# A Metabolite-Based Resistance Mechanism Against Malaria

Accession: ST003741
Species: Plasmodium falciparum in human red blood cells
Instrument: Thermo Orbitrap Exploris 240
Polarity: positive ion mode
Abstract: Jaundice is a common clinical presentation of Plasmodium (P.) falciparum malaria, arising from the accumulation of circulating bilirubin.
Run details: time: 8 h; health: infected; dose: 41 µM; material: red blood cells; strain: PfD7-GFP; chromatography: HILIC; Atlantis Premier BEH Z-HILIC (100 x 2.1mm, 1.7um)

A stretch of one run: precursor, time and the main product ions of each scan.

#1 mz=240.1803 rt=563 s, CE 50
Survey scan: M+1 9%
1. 110.4528, 92
2. 135.5614, 79
3. 153.7692, 91
4. 192.2747, 100

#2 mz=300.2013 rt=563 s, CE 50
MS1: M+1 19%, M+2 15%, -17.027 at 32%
1. 53.2730, 89
2. 61.5721, 89
3. 94.4556, 88
4. 105.3450, 93
5. 150.1560, 100
6. 155.1176, 85
7. 232.8713, 90

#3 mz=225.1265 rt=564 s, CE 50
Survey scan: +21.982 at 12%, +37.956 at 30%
1. 58.0653, 100
2. 69.9221, 54
3. 168.0691, 86
4. 225.1281, 73

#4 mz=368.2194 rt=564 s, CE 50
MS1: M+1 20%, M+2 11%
1. 75.1116, 89
2. 91.9469, 100
3. 127.2822, 94
4. 130.4229, 88
5. 193.9681, 85
6. 241.6750, 95

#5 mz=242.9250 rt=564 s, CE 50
1. 122.3992, 86
2. 140.3444, 100
3. 175.4556, 85

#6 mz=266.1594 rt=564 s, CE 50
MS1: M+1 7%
1. 62.1938, 19
2. 62.6414, 23
3. 71.9307, 21
4. 104.1074, 100
5. 266.1613, 41

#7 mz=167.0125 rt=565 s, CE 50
1. 55.4953, 87
2. 128.2389, 85
3. 131.9328, 100

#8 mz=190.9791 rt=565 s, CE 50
1. 65.5949, 93
2. 66.8658, 96
3. 82.7173, 100
4. 105.9629, 92
5. 114.1813, 84

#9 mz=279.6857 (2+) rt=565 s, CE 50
1. 60.0807, 7
2. 67.0543, 6
3. 70.0650, 14
4. 84.0807, 26
5. 120.0807, 19
6. 183.1493, 19
7. 195.1498, 7
8. 206.1516, 35
9. 279.6861, 100
10. 306.2173, 12

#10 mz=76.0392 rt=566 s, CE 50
1. 42.9262, 56
2. 76.0395, 100

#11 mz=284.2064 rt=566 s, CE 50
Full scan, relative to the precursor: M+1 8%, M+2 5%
1. 76.6032, 97
2. 84.5422, 100

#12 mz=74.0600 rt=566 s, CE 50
1. 46.0651, 100

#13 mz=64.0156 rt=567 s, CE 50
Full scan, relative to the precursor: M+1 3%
1. 40.5478, 92
2. 51.9230, 100

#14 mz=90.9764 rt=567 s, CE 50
1. 63.1786, 100

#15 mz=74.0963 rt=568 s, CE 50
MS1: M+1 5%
1. 46.0651, 13
2. 74.0964, 100

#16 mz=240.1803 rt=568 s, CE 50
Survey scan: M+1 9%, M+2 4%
1. 90.0634, 100
2. 97.5533, 75
3. 98.1530, 78

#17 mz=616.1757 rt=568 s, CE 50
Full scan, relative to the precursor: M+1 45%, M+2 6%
1. 66.9965, 12
2. 107.0462, 13
3. 141.9394, 11
4. 199.0324, 11
5. 349.4070, 12
6. 497.1435, 46
7. 498.1461, 68
8. 518.2967, 13
9. 557.1640, 75
10. 616.1772, 100

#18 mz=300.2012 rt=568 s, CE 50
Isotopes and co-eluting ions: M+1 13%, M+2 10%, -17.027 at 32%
1. 50.3254, 80
2. 56.3709, 100
3. 73.5631, 74
4. 99.9150, 82
5. 108.0230, 82
6. 248.6967, 81

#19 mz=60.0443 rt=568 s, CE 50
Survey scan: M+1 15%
1. 42.0337, 2
2. 43.0178, 34
3. 60.0443, 100

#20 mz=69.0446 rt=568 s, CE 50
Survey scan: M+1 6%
1. 40.8976, 11
2. 41.0822, 11
3. 43.1356, 14
4. 69.0446, 100

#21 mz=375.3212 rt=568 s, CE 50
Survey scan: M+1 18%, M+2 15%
1. 67.7801, 81
2. 157.7220, 78
3. 272.6966, 100
4. 310.2631, 88

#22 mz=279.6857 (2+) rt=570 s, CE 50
1. 60.0807, 8
2. 67.0542, 5
3. 70.0652, 14
4. 84.0807, 25
5. 120.0807, 18
6. 183.1488, 19
7. 206.1517, 38
8. 240.1711, 5
9. 279.6858, 100
10. 306.2192, 11

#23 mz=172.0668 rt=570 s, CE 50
1. 50.9151, 25
2. 60.0567, 64
3. 67.0544, 29
4. 74.9400, 23
5. 77.0276, 100
6. 126.1007, 29

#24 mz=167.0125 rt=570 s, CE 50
1. 84.0883, 86
2. 84.9600, 84
3. 92.8574, 78
4. 139.1243, 100
5. 154.8922, 84

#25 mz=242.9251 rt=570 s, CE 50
1. 53.8410, 93
2. 66.9871, 98
3. 105.5869, 100

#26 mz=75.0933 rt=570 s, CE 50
1. 44.7238, 38
2. 45.0958, 38
3. 46.0651, 79
4. 47.0684, 100

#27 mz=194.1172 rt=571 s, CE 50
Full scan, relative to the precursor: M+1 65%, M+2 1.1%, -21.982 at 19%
1. 58.0650, 38
2. 92.1287, 9
3. 107.0493, 20
4. 135.0442, 100
5. 194.1181, 81

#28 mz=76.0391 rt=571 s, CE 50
1. 50.2779, 100

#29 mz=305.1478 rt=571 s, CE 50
1. 58.0651, 26
2. 91.0539, 100
3. 92.0578, 47
4. 213.2405, 24

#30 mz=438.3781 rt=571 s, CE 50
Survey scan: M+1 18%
1. 89.0599, 100
2. 91.8685, 81
3. 152.9465, 78
4. 171.1631, 76
5. 175.8873, 73
6. 179.8705, 92

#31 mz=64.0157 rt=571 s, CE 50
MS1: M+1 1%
1. 47.0366, 100

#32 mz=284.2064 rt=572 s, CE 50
1. 51.5548, 33
2. 53.0042, 32
3. 95.2212, 32
4. 213.6184, 42
5. 239.1069, 100

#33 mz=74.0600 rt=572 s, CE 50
1. 46.0650, 100
2. 74.0600, 5

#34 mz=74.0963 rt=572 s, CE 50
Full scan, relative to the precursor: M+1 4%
1. 46.0651, 11
2. 74.0964, 100

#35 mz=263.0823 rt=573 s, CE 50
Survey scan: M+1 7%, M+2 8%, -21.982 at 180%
1. 51.6486, 20
2. 71.0570, 24
3. 80.9801, 23
4. 263.0848, 100

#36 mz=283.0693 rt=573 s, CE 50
1. 53.9411, 5
2. 88.0760, 5
3. 131.1177, 13
4. 152.0378, 6
5. 239.1059, 100
6. 239.1365, 6
7. 260.0059, 5
8. 283.0695, 74

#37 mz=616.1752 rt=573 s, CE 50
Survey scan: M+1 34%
1. 148.8618, 14
2. 150.9462, 15
3. 176.8543, 13
4. 355.9632, 16
5. 483.1280, 20
6. 497.1432, 72
7. 498.1496, 99
8. 557.1642, 77
9. 616.1774, 100

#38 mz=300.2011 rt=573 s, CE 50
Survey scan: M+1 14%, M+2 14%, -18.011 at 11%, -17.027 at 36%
1. 50.5660, 80
2. 162.5568, 86
3. 283.2330, 100

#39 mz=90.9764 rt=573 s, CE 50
1. 45.0525, 100
2. 45.1463, 90
3. 50.9518, 86
4. 60.8642, 99
5. 83.7657, 92

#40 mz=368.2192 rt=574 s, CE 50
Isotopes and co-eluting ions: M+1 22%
1. 66.0606, 92
2. 87.2206, 100

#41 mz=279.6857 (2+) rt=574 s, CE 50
1. 60.0810, 6
2. 70.0652, 17
3. 71.8886, 6
4. 84.0810, 20
5. 120.0809, 22
6. 183.1490, 18
7. 206.1517, 44
8. 279.6858, 100
9. 306.2192, 13
10. 333.0094, 5

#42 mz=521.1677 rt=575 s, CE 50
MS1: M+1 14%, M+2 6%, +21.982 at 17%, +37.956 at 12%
1. 261.0882, 6
2. 283.0696, 100

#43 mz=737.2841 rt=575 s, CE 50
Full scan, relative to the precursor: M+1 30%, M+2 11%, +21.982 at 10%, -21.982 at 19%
1. 261.0878, 100

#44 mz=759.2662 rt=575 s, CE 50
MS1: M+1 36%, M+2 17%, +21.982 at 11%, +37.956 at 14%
1. 261.0880, 10
2. 283.0697, 100

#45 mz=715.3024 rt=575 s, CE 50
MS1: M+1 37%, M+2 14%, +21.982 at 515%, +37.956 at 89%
1. 88.0758, 5
2. 131.1176, 11
3. 239.1059, 100

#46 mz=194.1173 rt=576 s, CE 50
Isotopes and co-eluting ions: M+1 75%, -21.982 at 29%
1. 47.7628, 17
2. 55.3647, 16
3. 65.2434, 16
4. 69.3067, 19
5. 83.7342, 20
6. 107.0490, 23
7. 135.0439, 100
8. 154.2468, 16
9. 194.1181, 67

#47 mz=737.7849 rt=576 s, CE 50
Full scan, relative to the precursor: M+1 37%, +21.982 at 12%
1. 157.1333, 4
2. 261.0877, 100
3. 262.0906, 6

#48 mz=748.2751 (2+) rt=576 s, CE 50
1. 187.7132, 13
2. 228.4312, 18
3. 261.0864, 89
4. 283.0695, 100
5. 521.1646, 17
6. 546.2513, 15
7. 702.6179, 16
8. 781.0458, 15

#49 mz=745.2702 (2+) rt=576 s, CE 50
1. 261.0877, 100
2. 277.0623, 45
3. 499.1864, 14
4. 507.1740, 16
5. 549.7889, 13
6. 646.9587, 13
7. 722.7086, 15
8. 803.5524, 12

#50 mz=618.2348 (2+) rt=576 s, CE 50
1. 133.8741, 19
2. 160.0237, 20
3. 165.5426, 19
4. 261.0867, 100
5. 279.6836, 20
6. 363.4662, 20
7. 378.1356, 22
8. 444.7565, 20
9. 903.2570, 25

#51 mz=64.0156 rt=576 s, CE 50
1. 41.7120, 76
2. 42.2693, 100
3. 62.4787, 83

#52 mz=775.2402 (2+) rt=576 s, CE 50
1. 277.0585, 15
2. 296.0234, 11
3. 297.0229, 52
4. 298.0206, 14
5. 299.0501, 100
6. 325.9806, 9
7. 535.1182, 12
8. 537.1259, 31
9. 755.2611, 10
10. 828.1861, 9

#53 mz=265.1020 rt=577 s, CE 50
1. 55.5961, 7
2. 62.8472, 6
3. 70.0653, 8
4. 78.5442, 6
5. 114.0715, 14
6. 121.3062, 6
7. 130.4053, 6
8. 191.7212, 5
9. 228.4191, 6
10. 247.0918, 100

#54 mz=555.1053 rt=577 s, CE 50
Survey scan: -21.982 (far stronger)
1. 62.8093, 19
2. 74.6531, 19
3. 89.4940, 16
4. 155.5266, 16
5. 168.3459, 17
6. 225.0369, 17
7. 317.0092, 100

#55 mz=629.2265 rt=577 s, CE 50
1. 149.9666, 92
2. 195.9902, 99
3. 274.0121, 97
4. 283.0709, 99
5. 484.4385, 100

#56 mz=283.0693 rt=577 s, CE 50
1. 88.0755, 5
2. 131.1177, 13
3. 152.0386, 4
4. 239.1058, 100
5. 283.0701, 6

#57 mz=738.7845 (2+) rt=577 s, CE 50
1. 157.1331, 5
2. 261.0879, 100
3. 262.0906, 35
4. 263.0844, 14

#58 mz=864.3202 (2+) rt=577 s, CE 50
1. 261.0880, 100
2. 274.9898, 6
3. 275.1598, 6
4. 277.0620, 63
5. 499.1854, 8
6. 500.7991, 6
7. 748.8097, 7
8. 956.4374, 7

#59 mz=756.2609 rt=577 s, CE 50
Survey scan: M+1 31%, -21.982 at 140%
1. 109.0371, 39
2. 172.1151, 38
3. 276.1458, 37
4. 277.0622, 100
5. 278.0627, 36
6. 279.0584, 60
7. 280.0630, 52
8. 283.0684, 39

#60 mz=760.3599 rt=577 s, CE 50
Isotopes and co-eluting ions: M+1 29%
1. 131.1177, 15
2. 150.1723, 14
3. 239.1059, 60
4. 251.8528, 15
5. 277.8426, 16
6. 283.0701, 100
7. 284.0725, 40
8. 417.0338, 15
9. 508.7920, 15

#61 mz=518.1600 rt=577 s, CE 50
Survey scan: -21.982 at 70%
1. 134.1629, 86
2. 270.0367, 83
3. 279.0587, 100
4. 324.2378, 77

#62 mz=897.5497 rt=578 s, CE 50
1. 94.0053, 96
2. 145.1696, 95
3. 228.0850, 97
4. 419.9630, 100

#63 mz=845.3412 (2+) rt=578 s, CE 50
1. 184.6675, 11
2. 239.1055, 100
3. 261.0880, 77
4. 1680.4889, 12

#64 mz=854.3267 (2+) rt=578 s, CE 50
1. 239.1064, 100
2. 240.1085, 13
3. 277.0619, 46
4. 279.0594, 7
5. 479.0279, 7
6. 487.0816, 7
7. 498.1419, 14
8. 515.1447, 10
9. 557.1587, 12
10. 616.1736, 12

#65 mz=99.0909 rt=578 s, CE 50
1. 40.3854, 82
2. 51.0703, 100
3. 72.7767, 97
4. 88.1886, 81
5. 94.0556, 92

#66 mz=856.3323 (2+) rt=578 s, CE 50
1. 228.4354, 20
2. 261.0876, 100
3. 294.7097, 18

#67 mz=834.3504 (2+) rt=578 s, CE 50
1. 204.1750, 5
2. 239.1061, 100
3. 341.6158, 6
4. 477.1979, 7

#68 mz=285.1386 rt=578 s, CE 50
1. 65.9289, 21
2. 127.8805, 23
3. 131.1185, 26
4. 138.8455, 23
5. 240.1087, 100
6. 241.1020, 99

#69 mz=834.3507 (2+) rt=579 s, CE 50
1. 204.0562, 5
2. 239.1062, 100
3. 240.1072, 9
4. 241.1022, 9
5. 1094.5010, 7

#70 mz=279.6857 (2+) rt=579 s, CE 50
1. 84.0812, 45
2. 87.3535, 47
3. 94.6838, 44
4. 108.4774, 41
5. 177.5303, 56
6. 196.1716, 42
7. 206.1512, 100
8. 279.6866, 90
9. 377.2170, 49
10. 422.8302, 51

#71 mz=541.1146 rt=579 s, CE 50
1. 57.9409, 8
2. 95.0214, 9
3. 115.0145, 8
4. 128.0943, 16
5. 214.9646, 8
6. 247.9649, 8
7. 272.9711, 13
8. 303.0164, 100
9. 357.9796, 8
10. 541.1208, 25

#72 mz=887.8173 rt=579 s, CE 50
1. 126.3533, 69
2. 138.1752, 70
3. 220.9430, 74
4. 228.4165, 100
5. 366.6454, 76
6. 549.3910, 81

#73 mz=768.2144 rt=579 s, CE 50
1. 127.1238, 21
2. 166.9059, 21
3. 262.0072, 60
4. 292.0275, 100
5. 293.0263, 58
6. 530.1196, 65

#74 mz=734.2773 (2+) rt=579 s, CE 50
1. 176.0773, 7
2. 188.9715, 8
3. 206.2287, 7
4. 239.1061, 100
5. 240.1080, 14
6. 277.0533, 69
7. 295.0631, 11
8. 515.1483, 66
9. 516.1527, 14
10. 1110.9053, 8

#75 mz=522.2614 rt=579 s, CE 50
1. 69.9439, 91
2. 163.9825, 87
3. 229.1934, 83
4. 280.8278, 77
5. 445.5121, 100

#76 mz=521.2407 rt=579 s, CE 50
1. 58.8547, 17
2. 118.4611, 25
3. 133.5810, 20
4. 148.7049, 20
5. 190.5199, 22
6. 283.0697, 100
7. 500.8248, 19
8. 505.2687, 19

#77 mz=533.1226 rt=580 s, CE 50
1. 294.0082, 4
2. 295.0253, 7
3. 296.0235, 100
4. 337.0506, 7

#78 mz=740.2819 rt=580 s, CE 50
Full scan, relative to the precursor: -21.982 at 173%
1. 119.0417, 4
2. 158.1358, 5
3. 261.0879, 100
4. 262.0912, 57
5. 263.0843, 45
6. 264.0865, 24
7. 403.7845, 5
8. 571.5586, 5

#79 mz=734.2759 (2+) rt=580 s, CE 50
1. 239.1056, 100
2. 240.1080, 16
3. 241.1074, 15
4. 277.0546, 61
5. 295.0617, 24
6. 352.4839, 14
7. 515.1528, 47
8. 516.1562, 18
9. 517.1478, 20
10. 1055.1019, 16

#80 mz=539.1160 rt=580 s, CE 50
1. 128.0948, 13
2. 171.0530, 4
3. 255.9815, 6
4. 299.0055, 7
5. 301.0190, 100
6. 354.0541, 6
7. 539.1185, 21

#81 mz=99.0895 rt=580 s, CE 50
1. 47.1689, 100

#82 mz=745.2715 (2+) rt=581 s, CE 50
1. 261.0883, 100
2. 455.1664, 33
3. 526.6345, 25
4. 617.5358, 24

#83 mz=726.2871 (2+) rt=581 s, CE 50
1. 239.1062, 100
2. 261.0750, 99
3. 338.1156, 40
4. 451.8184, 43
5. 580.0137, 43
6. 611.8656, 44
7. 629.0405, 45

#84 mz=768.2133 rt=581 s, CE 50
1. 202.9340, 36
2. 262.0057, 41
3. 293.0267, 100
4. 464.3376, 31

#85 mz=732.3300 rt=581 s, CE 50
1. 92.0312, 98
2. 94.6199, 86
3. 94.6484, 100
4. 126.6299, 91
5. 210.6794, 92

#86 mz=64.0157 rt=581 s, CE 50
1. 47.8238, 100
2. 57.6019, 96
3. 58.1517, 100

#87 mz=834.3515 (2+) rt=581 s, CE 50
1. 152.5503, 15
2. 236.1657, 16
3. 239.1059, 100
4. 254.2339, 17
5. 406.9260, 17

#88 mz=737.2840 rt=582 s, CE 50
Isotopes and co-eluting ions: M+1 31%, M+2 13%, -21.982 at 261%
1. 261.0877, 100

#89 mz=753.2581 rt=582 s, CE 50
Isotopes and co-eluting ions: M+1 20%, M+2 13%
1. 277.0614, 100
2. 515.1501, 7

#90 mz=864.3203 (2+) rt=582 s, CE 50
1. 162.7485, 10
2. 261.0876, 100
3. 270.6241, 10
4. 277.0620, 49
5. 305.6258, 10
6. 407.4863, 10
7. 499.1899, 11
8. 510.4873, 9
9. 510.6660, 9
10. 828.8798, 9

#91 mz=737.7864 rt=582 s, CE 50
1. 261.0878, 100
2. 262.0905, 7

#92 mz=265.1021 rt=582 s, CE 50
1. 63.3217, 5
2. 63.6641, 5
3. 66.6211, 4
4. 82.8277, 4
5. 114.0721, 12
6. 158.3393, 5
7. 169.1148, 5
8. 247.0917, 100

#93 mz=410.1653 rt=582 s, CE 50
1. 56.3279, 16
2. 70.1726, 14
3. 77.0273, 23
4. 93.8129, 15
5. 132.5764, 15
6. 147.6599, 16
7. 239.1053, 100

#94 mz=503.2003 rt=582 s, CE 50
1. 114.0726, 4
2. 131.1178, 8
3. 221.0959, 7
4. 239.1060, 37
5. 247.0917, 100
6. 247.1216, 7
7. 263.0831, 6
8. 265.1023, 8

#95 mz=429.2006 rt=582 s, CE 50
1. 62.0603, 45
2. 95.0575, 42
3. 180.8236, 44
4. 239.1058, 100
5. 399.3979, 47

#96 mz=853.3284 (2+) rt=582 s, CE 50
1. 239.1058, 100
2. 277.0610, 46
3. 319.6820, 17
4. 1068.6801, 18
5. 1681.2815, 21

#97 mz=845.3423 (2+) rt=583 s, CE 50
1. 215.0874, 9
2. 239.1058, 100
3. 261.0878, 77
4. 389.4376, 9
5. 499.1819, 13
6. 922.6336, 10
7. 1010.9416, 10

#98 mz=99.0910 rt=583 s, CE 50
1. 49.5483, 100
2. 51.0244, 91
3. 54.7886, 94
4. 62.9011, 95

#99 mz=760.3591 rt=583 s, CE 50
1. 239.1063, 100
2. 257.2826, 27
3. 283.0667, 30
4. 331.1219, 32

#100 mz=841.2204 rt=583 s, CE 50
1. 103.7710, 89
2. 347.8848, 100
3. 471.7534, 83

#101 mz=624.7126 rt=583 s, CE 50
1. 93.9059, 55
2. 239.1075, 77
3. 296.0238, 100
4. 616.7255, 54

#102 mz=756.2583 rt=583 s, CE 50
1. 81.0790, 48
2. 202.0178, 46
3. 209.1177, 56
4. 241.1469, 54
5. 277.0621, 73
6. 279.0587, 100

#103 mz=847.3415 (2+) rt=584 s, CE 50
1. 232.9871, 26
2. 239.1059, 100
3. 261.0876, 32
4. 384.5336, 26
5. 460.9505, 30
6. 614.4702, 33

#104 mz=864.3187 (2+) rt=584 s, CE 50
1. 184.7373, 19
2. 184.7657, 16
3. 196.3677, 18
4. 228.4155, 17
5. 236.3097, 17
6. 261.0879, 100
7. 277.0615, 64
8. 537.9666, 20

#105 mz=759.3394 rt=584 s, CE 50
1. 93.9240, 24
2. 239.1050, 43
3. 283.0695, 100
4. 683.8321, 23

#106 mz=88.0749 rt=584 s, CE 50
1. 43.0178, 31
2. 59.9532, 13
3. 70.0653, 77
4. 88.0756, 100

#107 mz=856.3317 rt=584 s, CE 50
1. 239.1065, 45
2. 261.0874, 100
3. 285.2709, 41
4. 332.7475, 38

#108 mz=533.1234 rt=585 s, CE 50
1. 294.0086, 4
2. 295.0253, 8
3. 296.0235, 100
4. 337.0500, 8

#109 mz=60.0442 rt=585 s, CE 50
1. 43.0178, 35
2. 60.0443, 100

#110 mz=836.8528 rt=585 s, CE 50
1. 181.0813, 42
2. 239.1059, 100
3. 241.1031, 45
4. 295.2854, 39
5. 720.4895, 38

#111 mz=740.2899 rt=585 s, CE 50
1. 234.9931, 4
2. 239.1956, 4
3. 246.0966, 6
4. 248.2508, 4
5. 261.0876, 100
6. 262.0909, 63
7. 263.0847, 41
8. 264.0890, 20

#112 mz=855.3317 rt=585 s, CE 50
1. 95.9664, 17
2. 239.1067, 100
3. 240.1081, 21
4. 277.0596, 50
5. 617.1902, 23

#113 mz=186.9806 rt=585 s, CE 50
1. 94.2900, 70
2. 119.9755, 100

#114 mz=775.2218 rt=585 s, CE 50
1. 296.0240, 37
2. 297.0227, 100
3. 298.0214, 23
4. 299.0205, 71
5. 537.1187, 39
6. 746.8834, 15

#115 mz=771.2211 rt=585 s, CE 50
1. 293.0085, 5
2. 295.0252, 100
3. 336.0526, 4
4. 533.1241, 24

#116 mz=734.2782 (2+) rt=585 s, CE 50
1. 238.7868, 6
2. 239.1059, 100
3. 277.0535, 54
4. 295.0629, 9
5. 318.0781, 7
6. 456.4989, 7
7. 515.1514, 75
8. 626.1173, 7
9. 693.9249, 6

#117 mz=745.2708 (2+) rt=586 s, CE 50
1. 261.0874, 100
2. 277.0613, 41
3. 424.4038, 23
4. 507.1700, 24
5. 1019.8411, 25

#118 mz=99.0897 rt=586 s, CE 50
1. 44.6878, 64
2. 50.8560, 72
3. 66.5209, 80
4. 73.7020, 69
5. 99.0914, 100
